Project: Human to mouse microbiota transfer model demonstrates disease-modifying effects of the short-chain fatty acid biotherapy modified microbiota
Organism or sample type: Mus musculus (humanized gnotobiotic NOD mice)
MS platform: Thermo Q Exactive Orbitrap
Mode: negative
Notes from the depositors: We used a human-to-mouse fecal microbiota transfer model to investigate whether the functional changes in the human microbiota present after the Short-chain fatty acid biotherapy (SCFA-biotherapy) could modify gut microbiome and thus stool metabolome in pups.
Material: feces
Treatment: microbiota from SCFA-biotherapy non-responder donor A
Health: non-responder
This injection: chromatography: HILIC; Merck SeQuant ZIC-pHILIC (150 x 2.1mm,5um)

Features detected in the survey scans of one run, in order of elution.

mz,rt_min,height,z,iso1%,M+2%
277.1284,11.19,5.5e5,-,-,-
325.0969,11.19,4.8e5,-,-,-
327.0704,11.19,3.8e5,-,-,-
136.0401,11.19,3.6e5,-,-,-
243.0613,11.19,3.3e5,-,-,-
447.1797,11.19,2.8e5,-,-,-
116.0715,11.21,2.3e6,-,-,-
239.1034,11.21,1.9e6,1,11,-
427.1388,11.21,1.2e6,-,-,-
179.0822,11.21,1.1e6,-,-,-
219.0508,11.21,9.7e5,-,-,-
197.0122,11.21,9.3e5,-,-,-
252.0874,11.21,8.9e5,-,-,-
218.0663,11.21,7.6e5,-,-,-
197.0928,11.21,6.5e5,-,-,-
347.1135,11.21,5.9e5,-,-,-
123.0556,11.21,4.0e5,-,-,-
190.0507,11.21,3.5e5,-,-,-
330.1313,11.21,3.0e5,-,-,-
354.0835,11.21,3.0e5,-,-,-
448.1451,11.21,2.9e5,-,-,-
164.5614,11.21,2.7e5,-,-,-
233.0455,11.21,2.6e5,-,-,-
147.0661,11.21,2.5e5,-,-,-
167.0017,11.22,1.2e6,-,-,-
165.0765,11.22,1.1e6,-,-,-
184.0249,11.22,4.2e5,-,-,-
401.0746,11.22,3.3e5,-,-,-
306.0911,11.22,3.1e5,-,-,-
422.1370,11.22,3.1e5,-,-,-
217.1188,11.22,3.1e5,-,-,-
172.0249,11.22,3.0e5,-,-,-
352.0486,11.22,3.0e5,-,-,-
272.1129,11.22,2.8e5,-,-,-
446.1771,11.24,8.1e5,-,-,-
291.0718,11.24,7.6e5,-,-,-
320.1724,11.24,5.2e5,-,-,-
351.1554,11.24,4.0e5,-,-,-
313.0908,11.24,2.9e5,-,-,-
179.0017,11.24,2.6e5,-,-,-
